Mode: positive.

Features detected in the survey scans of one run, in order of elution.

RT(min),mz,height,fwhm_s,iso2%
2.11,186.957,2.2e1,7,-
2.11,145.939,1.6e1,4,-
2.11,268.099,3.8e1,5,-
2.11,171.025,1.6e1,3,-
2.13,130.965,3.2e1,7,-
2.16,123.048,8.1e0,4,-
2.18,261.148,5.1e1,3,-
2.18,111.976,9.7e0,3,-
2.20,203.080,3.0e1,2,-
2.20,481.105,2.1e1,4,-
2.20,102.093,1.7e1,13,-
2.20,158.008,1.3e1,4,-
2.21,114.966,9.1e0,3,-
2.21,142.958,8.1e0,5,-
2.24,114.975,1.5e1,4,-
2.25,154.999,9.1e0,4,-
2.26,128.952,3.8e1,22,-
2.27,186.956,2.1e1,9,-
2.27,151.097,1.4e1,4,-
2.27,206.100,1.3e1,3,-
2.27,161.082,1.2e1,3,-
2.27,296.128,1.4e1,5,-
2.27,139.020,1.1e1,3,-
2.29,130.969,4.1e1,7,-
2.29,282.112,1.2e1,6,-
2.31,117.939,1.1e1,5,-
2.33,145.934,1.2e1,5,-
2.33,100.509,1.0e1,3,-
2.36,128.955,4.3e1,15,-
2.36,314.178,1.3e1,3,-
2.37,114.972,1.4e1,5,-
2.38,111.021,1.8e1,10,-
2.38,215.140,1.5e1,4,-
2.38,158.006,1.2e1,4,-
2.38,112.959,1.1e1,7,-
2.40,102.090,1.9e1,6,-
2.41,113.965,5.3e1,57,-
2.43,121.083,2.0e1,3,-
2.44,155.007,1.2e1,4,-
2.45,145.927,1.1e1,8,-
2.45,187.055,8.6e0,3,-
2.47,186.957,2.3e1,4,-
2.49,443.152,1.0e1,3,-
2.50,116.071,1.5e1,2,-
2.51,154.994,1.3e1,5,-
2.54,186.961,3.0e1,4,-
2.55,111.019,2.0e1,5,-
2.55,103.052,1.6e1,2,-
2.56,128.950,3.7e1,4,-
2.57,114.972,9.3e0,4,-
2.59,137.059,3.1e1,3,-
2.60,186.954,1.8e1,4,-
2.61,158.005,1.7e1,9,-
2.61,338.110,1.4e1,3,-
2.66,132.098,9.1e0,4,-
2.68,102.095,2.0e1,5,-
2.71,319.040,2.2e1,3,-
2.71,186.958,2.4e1,10,-
2.76,115.966,1.1e1,3,-
2.77,113.963,5.7e1,15,-
2.77,111.022,1.5e1,8,-
2.77,406.152,8.1e0,5,-
2.78,141.959,5.1e1,5,-
2.80,145.933,1.5e1,3,-
2.82,117.938,9.3e0,4,-
2.83,114.973,1.4e1,5,-
2.84,102.093,1.6e1,13,-
2.85,132.101,1.7e1,3,-
2.89,128.950,4.0e1,5,-
2.89,145.928,1.2e1,7,-
2.89,115.963,1.0e1,7,-
2.93,319.135,6.2e1,3,-
2.93,130.967,4.4e1,12,-
2.93,141.957,3.8e1,4,-
2.93,110.015,8.1e0,3,-
2.93,135.100,2.6e1,2,-
2.93,186.959,2.5e1,9,-
2.93,229.154,1.4e1,5,-
2.94,141.960,5.1e1,20,-
2.96,111.984,1.1e1,3,-
2.98,110.020,1.2e1,4,-
3.00,145.932,1.4e1,3,-
3.00,159.960,8.1e0,4,-
3.04,186.956,2.3e1,5,-
3.04,146.064,1.0e1,3,-
3.04,102.014,9.5e0,4,-
3.04,217.070,3.3e1,4,-
3.04,111.980,1.2e1,7,-
3.05,114.975,1.0e1,3,-
3.06,158.005,1.7e1,12,-
3.09,231.169,3.7e1,4,-
3.09,125.060,1.5e1,2,-
3.10,145.926,8.1e0,4,-
3.11,229.151,4.2e1,5,-
3.12,155.006,1.3e1,6,-
3.13,116.069,9.3e0,7,-
3.16,115.968,9.1e0,4,-
3.17,130.969,4.1e1,7,-
3.17,157.999,1.7e1,5,-
3.18,113.965,5.8e1,53,-
